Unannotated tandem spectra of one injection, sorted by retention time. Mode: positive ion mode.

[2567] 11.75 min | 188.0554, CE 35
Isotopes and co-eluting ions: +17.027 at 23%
Mass                  relative abundance
170.0787              999

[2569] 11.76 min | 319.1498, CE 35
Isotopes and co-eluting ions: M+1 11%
Mass                  relative abundance
132.0842              999

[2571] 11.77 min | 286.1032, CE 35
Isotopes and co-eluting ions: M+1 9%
Mass                  relative abundance
124.1028              999
147.1429              43
152.1331              227
153.1584              89
154.1505              65
240.2117              385
242.1661              50
243.2049              41
268.0363              195

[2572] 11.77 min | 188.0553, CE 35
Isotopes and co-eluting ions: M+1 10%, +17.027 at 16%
Mass                  relative abundance
170.0607              999

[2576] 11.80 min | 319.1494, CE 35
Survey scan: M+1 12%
Mass                  relative abundance
132.1250              999

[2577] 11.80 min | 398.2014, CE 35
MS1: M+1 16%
Mass                  relative abundance
132.0971              999

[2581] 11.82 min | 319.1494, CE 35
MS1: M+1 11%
Mass                  relative abundance
132.1477              999

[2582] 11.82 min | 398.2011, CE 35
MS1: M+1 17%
Mass                  relative abundance
132.0982              999

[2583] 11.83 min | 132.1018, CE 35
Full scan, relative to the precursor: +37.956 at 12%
Mass                  relative abundance
86.0911               999

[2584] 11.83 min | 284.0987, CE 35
Mass                  relative abundance
152.1047              999

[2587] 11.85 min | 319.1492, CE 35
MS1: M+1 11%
Mass                  relative abundance
132.1107              999

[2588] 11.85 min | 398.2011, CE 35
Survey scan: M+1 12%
Mass                  relative abundance
132.0993              999
388.6861              46

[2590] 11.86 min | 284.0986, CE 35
Mass                  relative abundance
152.0850              999

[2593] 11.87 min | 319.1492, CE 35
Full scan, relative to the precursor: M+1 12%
Mass                  relative abundance
132.1413              999

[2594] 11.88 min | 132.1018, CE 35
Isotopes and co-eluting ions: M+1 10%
Mass                  relative abundance
86.1381               999

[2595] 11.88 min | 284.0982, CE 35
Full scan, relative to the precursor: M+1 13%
Mass                  relative abundance
152.0029              999

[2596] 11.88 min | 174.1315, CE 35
Mass                  relative abundance
102.1022              97
114.1352              74
118.1248              64
128.0817              253
150.8983              111
153.0970              307
156.1558              999
157.0970              88
161.0227              149
165.1754              119

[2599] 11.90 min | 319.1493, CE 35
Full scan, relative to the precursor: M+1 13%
Mass                  relative abundance
132.1030              999
188.0840              45

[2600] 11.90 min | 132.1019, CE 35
Mass                  relative abundance
86.0775               999

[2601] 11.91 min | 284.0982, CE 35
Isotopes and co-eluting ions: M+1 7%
Mass                  relative abundance
152.1029              999

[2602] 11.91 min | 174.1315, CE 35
Mass                  relative abundance
114.0618              57
118.1510              81
128.1710              351
132.0712              277
139.1255              115
146.1347              74
153.0500              291
156.0511              999
157.0677              113
164.8531              347

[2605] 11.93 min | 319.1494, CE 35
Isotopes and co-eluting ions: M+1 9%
Mass                  relative abundance
132.0985              999
187.9943              47

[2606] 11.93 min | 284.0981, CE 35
Mass                  relative abundance
152.0706              999

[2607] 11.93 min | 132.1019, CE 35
Mass                  relative abundance
86.1172               999

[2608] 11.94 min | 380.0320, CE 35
Mass                  relative abundance
249.1027              51
311.9864              999

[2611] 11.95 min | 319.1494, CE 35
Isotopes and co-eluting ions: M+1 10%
Mass                  relative abundance
132.1428              999
188.1088              56

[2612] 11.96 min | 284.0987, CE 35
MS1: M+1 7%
Mass                  relative abundance
152.0523              999

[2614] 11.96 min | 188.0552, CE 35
Mass                  relative abundance
170.0945              999

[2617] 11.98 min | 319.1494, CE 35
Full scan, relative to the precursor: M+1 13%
Mass                  relative abundance
132.1721              999
188.0421              64

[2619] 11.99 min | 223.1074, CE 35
Mass                  relative abundance
152.1315              402
153.1696              518
177.0968              819
178.1429              136
181.1768              152
187.1368              200
194.9362              999
205.0972              504
206.2503              126
207.1391              858

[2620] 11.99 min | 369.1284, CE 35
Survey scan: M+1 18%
Mass                  relative abundance
165.1713              122
182.0764              999

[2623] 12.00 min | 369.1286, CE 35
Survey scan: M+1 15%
Mass                  relative abundance
165.1052              120
182.0955              999

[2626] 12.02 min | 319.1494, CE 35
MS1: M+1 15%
Mass                  relative abundance
132.1198              999
188.0164              64

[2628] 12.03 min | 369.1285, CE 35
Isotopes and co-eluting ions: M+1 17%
Mass                  relative abundance
136.1801              49
165.0858              138
182.0391              999

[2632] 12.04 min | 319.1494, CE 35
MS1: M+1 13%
Mass                  relative abundance
132.0850              999
188.1081              61

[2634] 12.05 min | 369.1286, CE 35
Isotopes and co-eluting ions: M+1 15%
Mass                  relative abundance
136.1259              53
165.0748              136
182.1053              999

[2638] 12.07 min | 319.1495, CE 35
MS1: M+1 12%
Mass                  relative abundance
132.1210              999
188.1312              70

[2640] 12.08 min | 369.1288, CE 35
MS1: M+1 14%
Mass                  relative abundance
136.1685              53
165.0362              136
182.1040              999

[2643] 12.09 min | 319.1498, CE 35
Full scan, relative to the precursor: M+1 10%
Mass                  relative abundance
132.1551              999
188.1329              77

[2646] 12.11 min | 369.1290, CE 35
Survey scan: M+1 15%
Mass                  relative abundance
136.1514              43
165.0849              129
182.0771              999

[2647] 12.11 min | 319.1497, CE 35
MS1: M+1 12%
Mass                  relative abundance
132.1026              999
188.0944              72

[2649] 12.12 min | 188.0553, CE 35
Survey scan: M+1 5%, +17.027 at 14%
Mass                  relative abundance
170.1044              999

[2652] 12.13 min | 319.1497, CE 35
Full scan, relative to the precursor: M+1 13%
Mass                  relative abundance
170.0887              83
188.1436              999

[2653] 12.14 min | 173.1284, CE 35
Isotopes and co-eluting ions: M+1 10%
Mass                  relative abundance
86.0634               211
127.1291              581
130.1642              175
139.8573              181
143.1579              307
145.1469              999
152.1764              326
155.1431              777
156.0149              295
164.9666              240

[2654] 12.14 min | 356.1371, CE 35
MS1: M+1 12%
Mass                  relative abundance
177.1172              348
194.0783              999
338.1236              44

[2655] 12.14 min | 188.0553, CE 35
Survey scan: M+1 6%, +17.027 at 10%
Mass                  relative abundance
170.0230              999

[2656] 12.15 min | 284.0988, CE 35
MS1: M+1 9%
Mass                  relative abundance
152.0958              999

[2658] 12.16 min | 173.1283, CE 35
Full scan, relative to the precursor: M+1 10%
Mass                  relative abundance
101.0336              110
127.1635              209
129.0766              146
131.1076              162
132.0722              349
145.1455              373
149.9921              261
155.0877              410
156.1196              415
163.8743              999

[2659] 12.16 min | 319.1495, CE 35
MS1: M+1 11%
Mass                  relative abundance
132.1179              999
188.1384              82

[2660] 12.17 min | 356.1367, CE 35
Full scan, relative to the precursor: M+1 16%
Mass                  relative abundance
177.0961              315
194.1242              999
338.0905              48

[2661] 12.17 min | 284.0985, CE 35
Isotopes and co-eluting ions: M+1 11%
Mass                  relative abundance
152.0764              999

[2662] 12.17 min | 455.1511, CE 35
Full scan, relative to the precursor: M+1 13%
Mass                  relative abundance
243.3052              201
268.2321              999
293.1339              196
299.7765              227
324.0027              243
326.1063              477
406.3366              235
421.4082              178
437.0504              572
445.7761              190

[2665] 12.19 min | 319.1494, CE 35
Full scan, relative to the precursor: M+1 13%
Mass                  relative abundance
132.1170              999
188.1582              65

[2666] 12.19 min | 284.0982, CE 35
Mass                  relative abundance
152.1178              999

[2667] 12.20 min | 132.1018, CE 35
Mass                  relative abundance
86.1123               999

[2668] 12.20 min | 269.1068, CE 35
Mass                  relative abundance
136.1188              829
137.1200              999

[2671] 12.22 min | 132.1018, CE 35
Mass                  relative abundance
86.1191               999

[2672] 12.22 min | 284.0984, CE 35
Mass                  relative abundance
152.0812              999

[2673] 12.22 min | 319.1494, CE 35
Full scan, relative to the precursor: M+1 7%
Mass                  relative abundance
132.0992              999
188.0927              69

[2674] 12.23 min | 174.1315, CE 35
Mass                  relative abundance
85.9191               137
118.1271              154
128.1136              680
129.0052              120
132.1775              951
153.1315              200
153.8266              222
156.0682              999
157.1941              192
165.1528              879

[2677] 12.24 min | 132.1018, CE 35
Mass                  relative abundance
86.1341               999

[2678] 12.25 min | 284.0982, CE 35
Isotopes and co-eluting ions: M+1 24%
Mass                  relative abundance
152.0955              999

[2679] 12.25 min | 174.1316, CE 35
Mass                  relative abundance
114.1183              115
118.1510              92
128.1400              509
132.0987              296
133.0063              128
145.1879              115
153.0242              189
156.1515              999
157.2011              89
164.9978              213

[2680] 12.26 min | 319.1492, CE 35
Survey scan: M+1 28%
Mass                  relative abundance
132.1124              999
188.1082              69

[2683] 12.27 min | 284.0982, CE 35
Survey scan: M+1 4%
Mass                  relative abundance
152.0871              999

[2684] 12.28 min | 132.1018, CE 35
Mass                  relative abundance
86.0769               999

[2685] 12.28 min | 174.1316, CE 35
Mass                  relative abundance
114.0069              99
133.0901              48
153.0369              215
156.0864              999
161.9569              99
165.0887              256

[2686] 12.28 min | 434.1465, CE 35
Mass                  relative abundance
151.0734              999
271.9783              85

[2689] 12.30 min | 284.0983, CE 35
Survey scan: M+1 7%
Mass                  relative abundance
152.0507              999

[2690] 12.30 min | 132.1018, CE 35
Mass                  relative abundance
86.1250               999

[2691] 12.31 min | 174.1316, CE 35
Mass                  relative abundance
84.0860               97
128.1696              573
132.1763              511
146.1125              192
153.1089              753
154.1053              90
156.1736              999
157.1662              104
162.0023              186
165.0370              120

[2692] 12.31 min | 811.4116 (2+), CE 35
Mass                  relative abundance
666.1854              144
679.8156              89
680.4702              532
722.8513              102
736.7607              999
737.4499              297
788.5004              238
1066.5122             87
1164.5029             75
1165.5526             205

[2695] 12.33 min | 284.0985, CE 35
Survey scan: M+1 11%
Mass                  relative abundance
152.0457              999

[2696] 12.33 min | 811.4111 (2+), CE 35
Mass                  relative abundance
666.2366              114
680.4133              484
723.0699              99
736.9901              999
788.3348              144
793.7044              87
1066.4474             58
1164.4860             62
1165.5328             163
1222.6168             59

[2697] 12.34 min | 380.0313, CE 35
Mass                  relative abundance
311.9553              999

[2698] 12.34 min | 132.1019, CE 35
Mass                  relative abundance
86.1105               999

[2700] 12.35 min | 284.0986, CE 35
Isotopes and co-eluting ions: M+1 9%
Mass                  relative abundance
152.0552              999

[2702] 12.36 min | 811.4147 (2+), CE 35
Mass                  relative abundance
666.2480              172
680.2183              495
681.0019              172
722.9666              188
736.7869              999
737.4981              325
788.3472              172
1164.5178             80
1165.5522             182
1222.5762             79

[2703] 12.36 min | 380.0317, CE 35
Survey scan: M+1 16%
Mass                  relative abundance
311.9620              999

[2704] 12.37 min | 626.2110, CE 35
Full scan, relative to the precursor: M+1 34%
Mass                  relative abundance
181.2048              189
261.1704              102
284.1570              101
301.8196              120
343.0643              999
413.2654              250
446.0754              90
464.0267              971
607.3255              423
608.3513              215

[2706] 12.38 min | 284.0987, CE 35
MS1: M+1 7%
Mass                  relative abundance
152.0513              999

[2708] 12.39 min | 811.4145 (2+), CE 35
Mass                  relative abundance
666.1600              135
680.2347              604
681.0038              221
722.7424              127
736.7801              999
737.4933              453
788.5180              197
1066.5024             95
1164.4929             103
1165.5841             237

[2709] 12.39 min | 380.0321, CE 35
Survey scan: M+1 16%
Mass                  relative abundance
311.9709              999

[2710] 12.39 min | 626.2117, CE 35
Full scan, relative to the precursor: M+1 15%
Mass                  relative abundance
181.1152              180
261.1763              96
301.8253              127
342.9826              999
395.2422              97
413.2300              217
414.1719              134
463.9266              847
607.3177              286
608.3102              443

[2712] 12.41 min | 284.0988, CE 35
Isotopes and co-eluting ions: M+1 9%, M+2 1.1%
Mass                  relative abundance
152.1007              999

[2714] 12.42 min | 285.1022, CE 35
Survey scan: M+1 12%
Mass                  relative abundance
152.0889              808
153.0913              999

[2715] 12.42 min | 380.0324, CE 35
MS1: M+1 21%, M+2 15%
Mass                  relative abundance
311.9393              999

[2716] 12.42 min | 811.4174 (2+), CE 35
Mass                  relative abundance
666.6086              95
680.2607              446
680.9599              145
722.9705              168
736.7938              999
737.4949              408
788.5535              235
793.5452              126
1165.4863             211
1222.5735             104

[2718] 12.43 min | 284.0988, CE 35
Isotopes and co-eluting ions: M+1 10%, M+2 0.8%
Mass                  relative abundance
152.0302              999

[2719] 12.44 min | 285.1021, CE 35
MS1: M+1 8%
Mass                  relative abundance
152.1143              819
153.0874              999

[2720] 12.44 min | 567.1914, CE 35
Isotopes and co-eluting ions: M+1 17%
Mass                  relative abundance
284.0242              999

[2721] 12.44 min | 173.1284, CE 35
Mass                  relative abundance
127.1510              69
131.1397              67
132.1255              210
145.0879              53
155.1931              263
156.1436              999
164.1366              203
164.8087              135

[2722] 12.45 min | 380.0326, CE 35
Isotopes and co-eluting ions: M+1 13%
Mass                  relative abundance
311.9666              999

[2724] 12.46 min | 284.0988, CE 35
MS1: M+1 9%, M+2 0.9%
Mass                  relative abundance
152.0580              999

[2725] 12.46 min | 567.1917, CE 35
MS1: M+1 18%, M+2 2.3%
Mass                  relative abundance
283.9962              999

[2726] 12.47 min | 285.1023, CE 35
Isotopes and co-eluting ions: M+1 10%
Mass                  relative abundance
152.0890              792
153.0988              999

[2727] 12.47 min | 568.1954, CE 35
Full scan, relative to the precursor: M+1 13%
Mass                  relative abundance
284.0019              999
285.0396              633
354.1890              58
406.2249              97
413.2854              69
510.0646              80
533.2871              75
550.2609              174
553.3424              69
554.6581              54

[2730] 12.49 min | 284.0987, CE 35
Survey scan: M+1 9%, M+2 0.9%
Mass                  relative abundance
152.0716              999

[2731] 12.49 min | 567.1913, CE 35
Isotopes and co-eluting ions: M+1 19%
Mass                  relative abundance
284.1395              999

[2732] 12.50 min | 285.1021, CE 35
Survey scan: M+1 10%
Mass                  relative abundance
152.0818              805
153.0871              999

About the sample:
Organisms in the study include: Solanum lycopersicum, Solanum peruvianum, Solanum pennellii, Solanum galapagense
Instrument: LTQ-FT (Thermo Fisher Scientific)
This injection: organism: Solanum pimpinellifolium; tissue: fruit; cultivar: LA1589
Data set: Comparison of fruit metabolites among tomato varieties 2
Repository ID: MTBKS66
